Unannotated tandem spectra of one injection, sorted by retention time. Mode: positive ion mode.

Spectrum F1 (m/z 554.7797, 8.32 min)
strong (>30%): 495.3432 496.3477
medium (5-30%): 554.7797 497.3513
weak (<5%): 388.1081 121.1003 143.0180 438.3438

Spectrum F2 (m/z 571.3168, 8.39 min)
strong (>30%): 204.0857 126.0542
medium (5-30%): 366.1387 138.0543 186.0754 168.0649 144.0645 205.0892 569.3371 462.1602
weak (<5%): 498.1801 367.1411 84.0447 184.0890 336.1267 423.3633 377.2262 311.2716 187.0783 127.0573 354.1384 441.3702

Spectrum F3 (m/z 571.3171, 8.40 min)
strong (>30%): 204.0859 126.0545
medium (5-30%): 366.1391 186.0754 138.0542 168.0651 144.0649 205.0891 569.3368 462.1600 367.1421
weak (<5%): 498.1825 84.0441 184.0890 311.2741 336.1281 127.0575 377.2256 354.1393 441.3741 423.3611 300.1072 97.0283 139.0585

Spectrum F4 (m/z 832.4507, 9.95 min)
strong (>30%): 247.0808 437.3414
medium (5-30%): 229.0702 127.0386 455.3515 229.1947 723.3953 187.0604 248.0840 438.3446 712.4135 179.1060 419.3316 783.4178 169.0493 537.3431 137.0957 712.9143 189.1629 456.3549 713.4135 784.4207 109.0280 103.0390
weak (<5%): 725.4075 297.2205 724.3995 519.3314 538.3459 785.4223 683.4142 663.3759 135.1166 133.1003 145.0482 121.1012

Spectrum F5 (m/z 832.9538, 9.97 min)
strong (>30%): 247.0805 437.3411
medium (5-30%): 127.0388 455.3519 229.0705 229.1946 187.0596 169.0490 438.3445 248.0845 783.4185 723.3962 179.1061 419.3307 137.0957 537.3420 712.4108 712.9125 724.3986 189.1634 456.3560 784.4178 713.4124 109.0280
weak (<5%): 103.0390 297.2207 725.4056 785.4221 519.3334 683.4120 145.0491 133.1006 121.1010 109.1010 713.9147 135.1166

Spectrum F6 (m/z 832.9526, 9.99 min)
strong (>30%): 247.0809 437.3415
medium (5-30%): 127.0388 455.3523 229.0704 229.1941 187.0597 248.0841 438.3454 723.3971 179.1063 783.4183 169.0493 419.3308 137.0960 784.4188 537.3432 712.4118 189.1631 712.9127 109.0285 713.4146 724.3984 456.3540 297.2213 519.3324 683.4149 725.4047
weak (<5%): 103.0390 785.4226 133.1003 538.3458 145.0490 420.3340 663.3751 726.4103

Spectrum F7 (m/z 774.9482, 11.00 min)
strong (>30%): 247.0807
medium (5-30%): 127.0387 421.3462 439.3553 229.0705 169.0493 714.4282 725.4106 714.9274 248.0841 715.4297 187.0597 726.4142 184.0734 189.1632 109.0279 422.3484 215.1793
weak (<5%): 503.3368

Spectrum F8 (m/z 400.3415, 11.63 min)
strong (>30%): 400.3418 85.0284

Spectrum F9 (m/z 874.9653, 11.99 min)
strong (>30%): 247.0810
medium (5-30%): 127.0388 419.3314 229.0705 437.3422 297.2213 169.0496 187.0599 248.0851 289.0918 438.3449 184.0733 683.4153 705.3848 420.3360
weak (<5%): 159.1167 765.4092 298.2256 109.0284 213.1646 103.0386 137.0962

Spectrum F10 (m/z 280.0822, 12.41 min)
strong (>30%): 105.0334
medium (5-30%): 280.0820 232.0787 106.0367
weak (<5%): 149.0048

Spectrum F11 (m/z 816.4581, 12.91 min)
strong (>30%): 247.0803
medium (5-30%): 421.3456 127.0385 229.0704 248.0841 439.3567 169.0494 707.3987 696.4141 767.4225 187.0598 696.9172 422.3495 697.4171
weak (<5%): 708.4008 299.2365 109.0278 768.4254 503.3365 103.0386 184.0719 189.1632 521.3471 287.0607 215.1791 647.3777 121.1003 123.1167 109.1009 769.4212 709.4049 697.9152 119.0847 440.3593

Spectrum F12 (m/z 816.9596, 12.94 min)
strong (>30%): 247.0803
medium (5-30%): 421.3447 127.0382 229.0693 169.0486 439.3547 248.0836 187.0589 707.3997 422.3492 696.4149 696.9171 767.4189 103.0391 697.4151
weak (<5%): 708.4036 299.2360 768.4207 184.0718 109.0277 215.1779 121.1004 189.1628 521.3451 503.3367 287.0614 709.3990 697.9152 123.1164 647.3768 145.0496 107.0851 440.3580 147.1159

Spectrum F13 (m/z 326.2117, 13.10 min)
strong (>30%): 324.2528
medium (5-30%): 154.0495 308.2218 126.0547 140.0705 172.0601 166.0861
weak (<5%): 128.0701 309.2246 114.0552 152.0712

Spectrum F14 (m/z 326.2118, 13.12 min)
strong (>30%): 324.2533
medium (5-30%): 308.2214 154.0496 140.0702 126.0545 166.0862 172.0604 128.0707
weak (<5%): 152.0697 109.1015

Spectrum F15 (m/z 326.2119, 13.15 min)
strong (>30%): 324.2534
medium (5-30%): 154.0495 308.2222 126.0543 140.0706 166.0865 172.0603 152.0703 128.0705
weak (<5%): 114.0539 95.0854

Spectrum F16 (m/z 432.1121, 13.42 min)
strong (>30%): 432.1132 352.1875
medium (5-30%): 118.0856 353.1906 154.0494
weak (<5%): 286.1778 370.1860 386.1639 368.1537 119.0871 128.0693 370.2951

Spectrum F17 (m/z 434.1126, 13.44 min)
strong (>30%): 434.1115 432.1132 352.1874
medium (5-30%): 353.1907
weak (<5%): 154.0490

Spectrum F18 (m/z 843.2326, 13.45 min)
strong (>30%): 432.1133 434.1115 352.1866
medium (5-30%): 433.1166 435.1151 353.1896
weak (<5%): 843.2242 370.1860 161.1320 184.0720

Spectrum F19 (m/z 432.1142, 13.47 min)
strong (>30%): 432.1133 352.1870
medium (5-30%): 353.1906
weak (<5%): 118.0856 368.1544 154.0496

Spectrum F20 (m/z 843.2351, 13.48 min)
strong (>30%): 432.1137 434.1122 352.1870
medium (5-30%): 433.1172 435.1154 353.1900
weak (<5%): 370.1860 843.2248 161.1320 184.0729

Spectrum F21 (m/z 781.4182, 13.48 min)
strong (>30%): 370.2946
medium (5-30%): 412.1303 410.1320 371.2983 128.0702 154.0495 161.1324 312.1954 184.0727 413.1338 411.1357
weak (<5%): 182.0807 170.0803 172.0601 372.3011 374.2292 352.2853 380.2773 330.2056

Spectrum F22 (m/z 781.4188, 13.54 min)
strong (>30%): 370.2949
medium (5-30%): 371.2987 412.1309 410.1323 184.0730 128.0703 161.1323 154.0496 312.1963
weak (<5%): 413.1345 182.0802 411.1356 372.3020 172.0599 170.0808 352.2844

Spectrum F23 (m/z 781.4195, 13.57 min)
strong (>30%): 370.2950
medium (5-30%): 371.2989 410.1325 412.1311 184.0727 128.0706 161.1323 312.1955 154.0498 374.2307
weak (<5%): 413.1343 411.1365 378.2619 376.2463 182.0805 172.0607 372.3001 424.2654 432.1129 140.0700 369.2765

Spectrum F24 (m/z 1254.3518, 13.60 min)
strong (>30%): 843.2265 845.2255 844.2291 841.2276
medium (5-30%): 846.2275 763.2999 681.3755 842.2305 161.1322 352.1755 761.3022 682.3781 764.3021 762.3047 370.1867 847.2268 533.2496 353.1776 683.3761
weak (<5%): 521.2499 765.3032 371.1892 159.1165 373.1253 534.2533 372.1884 354.1740 162.1351 663.3658

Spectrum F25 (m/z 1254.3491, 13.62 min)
strong (>30%): 843.2253 845.2249 844.2281 841.2268
medium (5-30%): 846.2266 763.2997 681.3747 842.2296 161.1321 352.1752 761.3012 370.1859 764.3023 682.3771 762.3044 847.2255 533.2497 353.1778 683.3759
weak (<5%): 521.2493 765.3027 371.1889 354.1750 373.1243 159.1158 162.1355 534.2527 107.0859 361.1226 121.1015 522.2535

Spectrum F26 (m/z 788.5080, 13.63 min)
strong (>30%): 184.0731
medium (5-30%): 376.2464 788.5073 185.0763
weak (<5%): 434.1130 378.2607 377.2484 432.1153 358.2352 380.2772 374.2296 86.0964 352.1878

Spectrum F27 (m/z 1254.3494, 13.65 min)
strong (>30%): 843.2253 845.2244 844.2283 841.2272
medium (5-30%): 846.2263 763.3007 842.2294 681.3754 352.1758 161.1320 761.3025 370.1860 682.3784 764.3033 762.3041 847.2260 533.2504 353.1782 683.3743
weak (<5%): 521.2485 371.1897 765.3026 354.1773 373.1244 534.2516 162.1362 159.1169 535.2579 479.2402

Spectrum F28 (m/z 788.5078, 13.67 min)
strong (>30%): 184.0729
medium (5-30%): 378.2609 788.5074 376.2458 379.2642 185.0763
weak (<5%): 434.1128 377.2491 86.0966 432.1144 358.2347 374.2292 124.9997 352.1878

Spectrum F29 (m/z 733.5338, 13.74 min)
strong (>30%): 378.2611 184.0731
medium (5-30%): 379.2640 394.2578 579.5347
weak (<5%): 185.0753

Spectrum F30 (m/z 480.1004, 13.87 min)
strong (>30%): 480.1007
medium (5-30%): 352.1888 353.1913
weak (<5%): 126.0915 378.3004

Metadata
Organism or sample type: Melophlus (sponge)
Preparation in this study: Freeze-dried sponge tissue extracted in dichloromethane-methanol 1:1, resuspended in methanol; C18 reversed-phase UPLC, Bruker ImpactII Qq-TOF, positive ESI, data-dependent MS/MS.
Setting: Guam
Extract: dichloromethane-methanol (1:1)
Method: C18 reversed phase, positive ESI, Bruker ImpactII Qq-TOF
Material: frozen sponge tissue
Dataset: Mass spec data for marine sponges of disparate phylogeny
